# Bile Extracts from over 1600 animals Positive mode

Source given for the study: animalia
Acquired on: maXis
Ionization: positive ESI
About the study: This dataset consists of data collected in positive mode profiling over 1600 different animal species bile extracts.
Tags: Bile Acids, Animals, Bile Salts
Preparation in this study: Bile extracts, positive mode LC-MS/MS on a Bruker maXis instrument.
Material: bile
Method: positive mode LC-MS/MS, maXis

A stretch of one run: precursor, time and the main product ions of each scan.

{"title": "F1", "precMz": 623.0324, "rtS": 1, "mz_values": [125.995,269.936,287.946,289.944,290.930,291.935,311.949,331.955,333.946,351.957,353.955,373.968,391.976,393.968,395.966,413.976,415.969,455.987,457.986,475.991,477.989,478.985,539.877,540.006,541.009,558.014,559.016,623.032], "intensity_values": [4,4,4,9,4,4,4,14,4,10,5,4,4,25,4,15,15,19,7,23,43,5,4,100,12,33,4,98]}

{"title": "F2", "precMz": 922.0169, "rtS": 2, "mz_values": [430.092,643.970,643.999,677.979,790.013,922.010], "intensity_values": [3,3,3,3,3,100]}

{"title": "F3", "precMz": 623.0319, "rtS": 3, "mz_values": [269.939,287.948,289.946,290.930,291.940,329.952,331.953,333.944,351.959,353.955,373.964,393.970,395.972,413.976,415.971,416.952,455.986,457.981,475.991,477.986,478.979,540.007,541.009,558.018,559.021,623.031], "intensity_values": [6,5,5,4,4,5,14,4,10,5,5,24,5,17,11,4,20,7,24,44,5,100,12,32,5,98]}

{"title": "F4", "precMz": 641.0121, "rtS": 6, "mz_values": [602.027,603.024], "intensity_values": [100,18]}

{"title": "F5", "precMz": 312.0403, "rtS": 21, "mz_values": [110.071,120.057,128.073,135.007,136.076,137.068,147.050,154.089,160.033,162.054,164.035,165.054,176.004,176.031,176.068,177.059,177.083,178.017,179.000,182.078,184.981,194.079,199.981,217.135,223.108,310.134], "intensity_values": [3,3,4,4,6,5,2,4,15,19,3,5,3,10,100,5,3,2,4,5,3,3,4,2,3,3]}

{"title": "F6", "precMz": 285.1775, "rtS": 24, "mz_values": [104.109,111.077,114.064,115.087,120.080,136.078,152.028,153.065,154.044,154.085,155.085,158.067,158.092,169.084,176.063,181.101,184.119,188.044,209.092,219.084,219.118,221.071,224.108,226.049,227.074,227.102,241.116,252.100], "intensity_values": [8,4,4,3,17,3,5,18,7,100,6,4,5,4,5,15,3,5,5,6,3,5,4,4,5,8,4,3]}

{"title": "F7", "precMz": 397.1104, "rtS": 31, "mz_values": [120.085,136.080,156.076,160.030,162.045,166.089,176.075,182.076,188.052,190.109,197.090,203.103,209.971,209.992,210.050,211.057,213.123,223.103,225.120,231.007,233.085,234.033,239.137,240.088,249.095,250.109,298.112,395.127], "intensity_values": [15,6,5,5,4,5,5,7,4,4,4,6,4,6,100,11,4,5,4,4,6,6,3,6,4,4,4,4]}

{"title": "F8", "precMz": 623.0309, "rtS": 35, "mz_values": [210.047,266.111,287.945,289.946,291.938,311.943,331.951,333.948,351.958,353.954,371.965,373.965,393.969,395.966,413.976,415.964,416.955,455.988,457.981,475.995,477.991,478.960,478.988,539.890,540.005,541.014,558.018,623.034], "intensity_values": [4,4,4,6,7,5,12,7,7,6,4,5,21,5,12,13,5,19,9,22,35,4,4,4,100,12,32,85]}

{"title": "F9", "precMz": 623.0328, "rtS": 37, "mz_values": [270.004,287.947,288.934,289.944,290.926,291.936,309.947,329.955,331.953,333.945,351.957,352.938,353.960,371.972,393.974,413.975,415.968,416.964,455.983,457.986,475.991,477.987,478.976,540.006,541.010,558.014,559.021,623.035], "intensity_values": [4,5,4,10,6,5,4,5,17,7,6,5,7,4,30,11,13,5,25,12,27,44,8,100,9,40,8,97]}

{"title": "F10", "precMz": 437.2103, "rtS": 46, "mz_values": [110.071,120.071,132.101,146.060,146.098,156.079,159.115,167.086,173.077,175.081,176.067,181.108,183.110,192.074,209.103,209.130,219.078,227.114,228.105,238.074,265.119,269.114,271.066,308.115,308.160,391.210,395.148,437.207], "intensity_values": [51,9,9,15,9,100,12,13,9,12,37,17,30,12,15,10,12,30,9,9,10,9,12,9,11,10,10,15]}

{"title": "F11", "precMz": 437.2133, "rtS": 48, "mz_values": [110.072,136.077,146.066,147.064,148.059,156.079,157.079,159.082,171.084,176.063,181.108,183.116,189.130,194.088,205.058,207.076,209.105,211.110,221.023,226.046,227.114,237.128,251.096,255.109,262.126,305.112,306.119,437.210], "intensity_values": [60,8,12,8,7,100,9,14,8,16,18,38,7,7,8,7,10,8,10,8,30,7,7,7,9,11,7,18]}

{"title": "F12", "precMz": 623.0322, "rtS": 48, "mz_values": [125.993,204.976,287.947,289.945,291.941,309.952,329.955,331.954,349.960,351.960,352.947,353.955,354.938,373.960,393.970,395.969,413.979,415.974,455.984,457.987,475.995,477.987,478.985,540.007,541.011,558.018,559.023,623.032], "intensity_values": [4,4,7,7,6,4,5,15,4,8,4,5,5,5,24,5,14,13,19,8,21,38,6,100,14,32,4,85]}

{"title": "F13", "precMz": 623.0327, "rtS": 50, "mz_values": [125.993,269.936,287.948,289.943,290.927,291.938,309.951,331.954,333.950,349.964,351.957,352.939,353.953,373.962,391.977,393.967,395.965,413.977,415.970,455.987,457.980,475.991,477.989,540.006,541.008,558.017,559.012,623.031], "intensity_values": [7,4,4,8,4,6,4,11,4,4,9,4,6,4,3,26,5,17,15,23,7,21,47,100,12,37,4,87]}

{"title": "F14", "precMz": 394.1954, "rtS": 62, "mz_values": [95.066,103.058,118.072,120.083,121.087,127.059,131.053,132.065,132.107,149.055,157.081,164.112,166.089,167.080,168.089,175.065,175.091,181.134,184.105,196.050,201.090,203.085,219.078,229.103,245.093,246.096,265.122,267.141], "intensity_values": [3,7,3,100,13,3,4,3,5,3,4,3,38,5,3,3,4,3,3,3,3,6,4,3,12,3,2,4]}

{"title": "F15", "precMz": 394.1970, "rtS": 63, "mz_values": [103.051,110.070,120.084,121.084,122.088,132.107,136.076,147.079,148.069,149.054,152.107,166.055,166.088,167.087,173.060,175.091,183.095,197.131,200.090,203.086,225.101,231.171,245.092,261.125,263.116,274.110,282.060,329.120], "intensity_values": [4,4,100,12,4,11,4,4,4,4,5,5,47,4,4,3,5,3,4,16,3,4,13,3,3,3,4,5]}

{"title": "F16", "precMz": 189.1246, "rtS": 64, "mz_values": [98.064,113.004,113.085,116.054,128.046,129.056,144.047,146.066,161.072,162.057,163.052,171.057,171.114], "intensity_values": [9,6,7,8,10,11,27,9,5,100,6,6,6]}

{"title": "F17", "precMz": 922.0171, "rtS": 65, "mz_values": [142.000,169.089,176.977,181.973,186.046,204.091,233.152,267.144,283.071,290.150,298.149,352.086,369.122,379.143,405.131,533.103,543.142,615.302,742.909,922.018], "intensity_values": [4,3,3,3,3,4,3,4,3,3,5,4,3,5,4,3,3,3,3,100]}

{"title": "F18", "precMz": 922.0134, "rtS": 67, "mz_values": [187.018,209.099,225.101,244.133,247.123,297.154,335.149,338.176,356.190,373.101,390.144,450.196,474.181,486.124,502.157,922.014], "intensity_values": [2,3,3,3,3,3,3,3,3,3,3,3,3,3,3,100]}

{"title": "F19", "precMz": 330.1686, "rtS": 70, "mz_values": [107.068,120.082,123.060,128.074,130.057,138.099,139.094,143.082,147.077,155.154,164.075,166.060,166.087,183.148,185.126,195.103,197.128,199.099,200.089,213.100,222.074,231.133,250.137,266.128,283.112,286.169,328.087,328.156], "intensity_values": [7,100,8,8,8,7,7,7,8,14,9,7,20,14,10,8,10,8,12,10,7,9,7,8,10,8,7,7]}

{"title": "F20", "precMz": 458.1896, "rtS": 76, "mz_values": [95.065,103.054,114.069,120.083,121.085,131.048,136.076,146.064,155.118,166.086,168.075,171.121,173.095,182.077,183.113,184.099,185.092,187.146,197.124,201.126,202.089,242.095,245.110,246.122,247.103,249.119,263.110,293.111], "intensity_values": [6,4,4,100,11,4,6,3,8,40,15,3,3,6,4,3,4,9,4,4,4,4,10,5,6,3,3,3]}

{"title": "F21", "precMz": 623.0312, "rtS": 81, "mz_values": [125.996,269.936,287.948,289.939,290.929,291.941,329.955,331.953,333.947,351.958,352.938,353.956,373.960,393.971,394.972,395.961,413.977,415.972,455.986,457.976,475.995,477.989,478.979,540.005,541.012,558.017,559.017,623.032], "intensity_values": [4,5,4,8,5,5,4,13,4,9,4,4,5,23,3,5,13,16,23,6,24,40,7,100,13,34,4,93]}

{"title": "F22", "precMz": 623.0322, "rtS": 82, "mz_values": [125.992,204.973,287.949,289.942,290.931,291.937,329.960,331.955,333.951,351.962,353.957,371.970,373.962,393.968,395.968,413.978,415.974,416.957,455.989,457.982,475.989,477.989,478.993,540.005,541.010,558.016,559.013,623.033], "intensity_values": [5,4,5,10,5,5,4,9,4,8,4,4,5,23,4,15,14,5,21,7,22,39,4,100,10,35,5,87]}

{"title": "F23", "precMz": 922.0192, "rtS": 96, "mz_values": [120.085,168.079,169.073,176.070,259.086,298.060,312.154,380.052,404.161,454.120,461.160,485.111,495.209,624.191,922.016], "intensity_values": [4,11,4,4,4,4,4,4,5,4,4,4,4,4,100]}

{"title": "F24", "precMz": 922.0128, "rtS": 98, "mz_values": [168.054,168.079,202.080,329.138,398.099,411.164,420.151,511.162,582.194,789.997,922.013], "intensity_values": [4,13,4,4,4,4,4,4,5,4,100]}

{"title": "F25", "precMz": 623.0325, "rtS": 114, "mz_values": [125.993,245.937,269.938,287.949,289.943,290.930,291.931,292.923,309.954,331.954,333.949,349.964,351.962,353.956,373.957,393.970,411.983,413.970,415.972,455.988,457.984,475.993,477.990,478.983,540.006,541.011,558.018,623.033], "intensity_values": [4,4,5,5,9,5,6,4,5,14,5,5,11,6,5,28,4,15,11,26,9,26,43,6,100,12,35,97]}

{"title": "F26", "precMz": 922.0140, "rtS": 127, "mz_values": [116.067,122.066,142.051,168.068,204.086,300.121,316.116,322.132,346.125,375.037,394.169,424.168,462.201,511.229,519.251,551.210,598.293,789.995,922.016], "intensity_values": [6,5,4,8,4,4,5,6,4,4,5,4,4,4,5,5,4,8,100]}

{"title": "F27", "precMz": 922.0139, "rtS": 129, "mz_values": [130.075,276.150,294.144,370.133,435.195,441.140,480.124,496.225,534.217,549.277,574.060,614.190,922.013], "intensity_values": [4,5,4,5,5,5,5,4,4,4,4,4,100]}

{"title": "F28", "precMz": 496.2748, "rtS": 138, "mz_values": [110.072,122.075,166.085,167.156,168.159,169.133,194.081,195.149,196.132,197.129,198.133,203.058,203.104,204.108,205.110,209.092,209.132,223.145,224.144,225.126,244.155,251.110,266.182,268.136,294.185,295.191,303.107,383.120], "intensity_values": [5,5,6,51,9,5,5,36,6,8,6,5,100,9,8,9,7,67,13,5,5,4,7,7,14,6,5,9]}

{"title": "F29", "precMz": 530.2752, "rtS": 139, "mz_values": [129.101,130.090,136.077,147.112,152.106,153.098,173.096,183.118,185.127,187.143,197.135,199.108,199.142,201.087,217.078,225.125,226.148,227.108,243.110,244.164,245.081,245.110,245.171,246.174,252.101,257.096,316.150,486.294], "intensity_values": [25,15,22,25,12,12,22,11,11,25,12,13,12,13,22,26,22,19,12,100,14,21,13,12,12,12,25,11]}

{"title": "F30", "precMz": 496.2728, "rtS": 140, "mz_values": [98.099,120.081,122.074,129.102,141.146,147.069,167.085,167.155,168.161,169.133,174.127,181.099,185.097,195.152,196.154,197.131,203.104,204.098,213.125,215.098,223.145,224.104,224.147,227.119,286.139,294.116,294.178,322.152], "intensity_values": [4,4,4,4,3,5,3,39,5,4,3,4,4,31,8,6,100,6,4,3,71,5,8,4,6,4,12,4]}

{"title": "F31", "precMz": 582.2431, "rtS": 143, "mz_values": [102.060,120.085,155.085,158.085,159.078,160.089,166.088,167.080,185.094,187.071,193.105,203.108,212.109,213.087,215.104,219.137,227.072,231.097,245.079,249.127,267.137,268.139,288.119,316.107,360.161,378.170,399.145,417.160], "intensity_values": [19,27,14,10,100,9,38,16,22,63,10,18,10,43,10,11,10,11,11,22,33,11,20,34,13,13,13,19]}

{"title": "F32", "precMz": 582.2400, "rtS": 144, "mz_values": [102.058,120.086,140.072,141.065,159.076,166.085,167.091,173.096,185.087,187.038,187.073,187.112,201.086,203.099,213.092,221.124,244.132,267.137,268.141,288.120,316.118,338.132,341.165,357.216,360.159,399.137,417.162,564.227], "intensity_values": [30,32,14,15,100,43,22,16,19,14,69,16,18,15,23,10,20,62,25,15,39,10,11,18,13,13,20,12]}

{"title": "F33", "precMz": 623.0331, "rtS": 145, "mz_values": [125.990,204.975,245.114,269.936,289.942,290.928,291.938,329.962,331.952,333.951,351.958,353.956,371.970,373.953,393.971,411.980,413.973,415.975,455.984,457.978,475.995,477.986,478.978,540.006,541.008,558.013,559.016,623.033], "intensity_values": [4,4,6,5,6,4,5,5,10,5,11,6,4,4,25,4,14,14,15,5,23,38,5,100,13,29,4,96]}

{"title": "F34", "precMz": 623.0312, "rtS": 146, "mz_values": [125.996,269.932,287.948,289.943,290.928,291.936,311.952,331.954,333.948,349.962,351.958,353.955,373.962,393.969,395.967,413.975,415.972,455.988,457.979,475.995,477.988,478.996,494.008,540.007,541.014,558.017,559.020,623.032], "intensity_values": [4,4,4,9,4,6,4,13,4,3,12,6,5,18,4,12,13,17,6,19,37,4,4,100,13,32,5,82]}

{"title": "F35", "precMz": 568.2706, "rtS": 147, "mz_values": [120.082,129.071,129.101,156.081,167.084,168.082,173.089,184.107,185.095,187.102,195.075,198.079,201.068,212.104,213.089,214.108,215.104,230.115,232.129,240.097,244.168,266.150,267.148,284.166,292.128,312.152,329.182,330.186], "intensity_values": [10,15,17,9,29,8,8,29,14,8,16,10,8,100,61,7,21,10,40,32,10,14,7,12,8,18,59,13]}

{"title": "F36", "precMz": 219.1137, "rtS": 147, "mz_values": [97.061,103.034,103.056,104.055,105.076,111.044,113.041,114.068,117.046,120.083,121.034,121.083,125.059,128.063,130.071,132.044,132.078,144.081,145.053,146.100,153.052,158.055,159.086,162.059,176.072,189.072,191.112,202.108], "intensity_values": [4,5,22,5,11,9,18,7,5,100,4,11,6,8,10,9,10,7,10,18,5,9,5,8,6,5,5,5]}

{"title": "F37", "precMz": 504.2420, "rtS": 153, "mz_values": [110.073,120.082,130.054,132.083,132.102,140.142,147.079,148.082,156.076,161.110,167.082,183.113,187.077,197.127,197.167,217.094,227.102,228.110,233.131,243.111,243.133,244.129,245.091,245.134,256.133,259.107,263.139,265.116], "intensity_values": [6,29,8,11,7,6,33,6,11,6,6,6,8,11,7,6,11,7,13,8,8,100,5,11,6,7,6,6]}

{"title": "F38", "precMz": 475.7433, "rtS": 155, "mz_values": [129.101,136.076,147.081,156.079,166.050,187.111,197.130,203.100,217.081,226.159,227.098,235.130,237.128,243.120,244.167,245.078,245.117,245.172,247.110,263.103,265.116,328.117,343.235,346.114,348.137,429.190,459.183,473.251], "intensity_values": [24,22,21,19,13,31,14,15,13,14,12,16,17,15,100,29,12,19,17,19,14,44,15,44,12,12,16,14]}

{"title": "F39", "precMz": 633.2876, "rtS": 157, "mz_values": [110.071,120.084,132.074,147.075,165.105,171.113,185.091,187.107,199.109,204.101,227.100,233.104,243.116,244.128,245.123,254.124,261.121,262.134,278.111,289.122,295.115,318.132,323.158,345.163,357.141,362.157,390.164,424.190], "intensity_values": [5,10,6,23,4,5,4,7,5,5,12,5,4,100,16,5,19,5,5,10,8,4,4,4,4,4,8,4]}

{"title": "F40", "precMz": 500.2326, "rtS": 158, "mz_values": [101.073,129.067,132.082,132.103,147.078,167.084,195.077,197.092,197.129,198.128,201.067,203.105,213.086,215.144,223.075,229.156,240.100,241.084,242.083,242.153,243.102,243.136,244.129,245.110,258.107,308.144,354.160,369.140], "intensity_values": [31,31,14,27,24,47,59,22,90,14,20,18,49,16,19,13,23,83,19,50,21,100,47,13,37,17,17,19]}

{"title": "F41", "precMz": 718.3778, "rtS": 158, "mz_values": [129.104,136.075,147.117,166.054,173.125,201.122,215.138,223.144,226.153,244.165,245.171,247.078,265.119,279.089,353.221,358.146,366.175,392.227,426.269,436.251,454.260,525.347,535.300,553.332,554.350,636.355,654.375,718.384], "intensity_values": [62,18,15,48,14,12,21,15,13,89,18,13,15,13,18,18,13,14,12,33,51,22,13,26,12,13,19,100]}

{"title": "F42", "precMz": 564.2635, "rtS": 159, "mz_values": [120.083,121.084,125.073,129.100,153.067,170.082,171.080,175.085,185.096,187.109,197.093,198.098,203.103,204.106,215.104,217.138,231.099,240.118,245.092,245.133,246.099,247.113,263.140,285.083,316.132,344.161,350.162,350.177], "intensity_values": [17,5,5,3,13,3,7,3,3,15,34,5,100,9,11,4,4,4,10,5,5,3,3,4,4,3,5,6]}

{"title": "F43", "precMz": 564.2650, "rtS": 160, "mz_values": [120.083,136.076,143.084,153.068,166.052,170.089,171.077,182.098,185.095,187.110,197.094,198.088,199.088,203.103,204.109,213.085,215.101,217.130,223.146,244.130,244.162,245.086,245.128,285.079,316.128,344.162,350.175,351.166], "intensity_values": [28,4,7,15,3,4,9,3,3,14,32,4,3,100,13,3,16,4,4,4,5,9,4,3,3,6,6,3]}

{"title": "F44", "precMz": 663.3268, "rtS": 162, "mz_values": [185.060,186.087,187.111,200.137,203.110,217.136,242.077,244.142,245.128,257.124,259.105,279.085,297.122,342.141,352.132,370.135,371.129,385.218,387.160,480.173,481.160,481.189,498.193,499.192,597.268,598.272,661.304,663.331], "intensity_values": [38,22,24,26,22,16,42,15,22,27,73,53,18,15,19,100,19,15,51,15,27,22,73,31,19,20,17,33]}

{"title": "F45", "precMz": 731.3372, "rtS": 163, "mz_values": [167.084,184.108,186.122,212.104,213.090,214.120,240.100,244.122,244.167,266.148,283.174,284.164,311.172,312.164,337.156,347.119,406.167,423.190,451.198,452.199,475.218,492.244,493.242,505.252,522.266,523.267,550.258,551.247], "intensity_values": [7,26,4,100,11,6,12,4,12,18,29,7,29,8,5,14,6,5,13,8,7,21,10,4,6,4,16,5]}

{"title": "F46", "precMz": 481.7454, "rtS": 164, "mz_values": [120.084,129.104,136.076,147.114,171.113,199.109,209.129,213.086,226.153,227.100,228.104,229.082,231.101,237.123,244.166,245.113,245.165,256.165,257.075,265.116,300.156,330.137,340.114,341.120,343.229,356.143,358.126,439.185], "intensity_values": [6,8,30,15,30,23,6,9,13,24,6,7,11,9,100,5,8,6,9,10,8,8,17,5,7,7,12,12]}

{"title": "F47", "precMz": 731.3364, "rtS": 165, "mz_values": [167.085,184.108,186.125,187.112,207.073,212.104,213.105,214.118,226.155,240.098,244.164,266.150,283.178,284.162,311.170,312.160,347.125,406.173,423.199,451.193,452.186,475.215,492.244,493.243,505.242,522.259,550.262,551.261], "intensity_values": [8,23,6,4,5,100,11,7,4,10,31,17,22,8,29,6,9,6,5,12,6,8,20,6,4,7,19,7]}

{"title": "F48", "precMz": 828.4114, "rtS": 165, "mz_values": [173.098,187.109,187.142,197.130,212.097,215.142,230.114,244.125,282.108,297.158,298.140,315.155,347.129,367.201,385.208,386.216,395.193,413.201,478.190,496.237,497.242,513.255,514.190,514.242,515.257,624.296,642.310,828.408], "intensity_values": [16,72,13,23,15,23,27,14,19,35,22,14,15,14,74,18,19,78,16,100,24,14,15,49,19,24,23,14]}

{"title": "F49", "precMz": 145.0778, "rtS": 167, "mz_values": [101.042,102.013,102.037,104.066,117.060,118.050,118.070,127.045,128.051,129.044,130.047,145.078], "intensity_values": [5,2,3,2,6,2,7,2,80,14,5,100]}

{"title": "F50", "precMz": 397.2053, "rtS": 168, "mz_values": [114.059,116.074,120.083,127.090,129.073,136.076,147.065,148.075,149.081,152.111,157.081,160.078,173.092,174.095,175.108,178.092,179.090,183.057,187.105,193.096,197.130,198.132,210.093,210.114,211.141,237.112,250.097,267.133], "intensity_values": [4,5,6,6,3,5,4,10,6,4,4,5,100,15,4,6,4,5,8,5,37,6,6,5,10,4,4,4]}

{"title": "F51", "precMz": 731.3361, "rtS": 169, "mz_values": [129.064,167.083,184.109,186.124,195.078,212.103,213.103,214.117,240.100,266.150,267.154,283.176,284.165,311.170,312.168,389.142,406.174,423.195,429.213,451.191,452.187,475.215,492.243,493.238,505.244,522.263,550.263,551.264], "intensity_values": [3,9,24,6,4,100,12,5,9,21,4,26,7,30,6,3,6,4,3,14,5,9,18,6,3,7,15,5]}
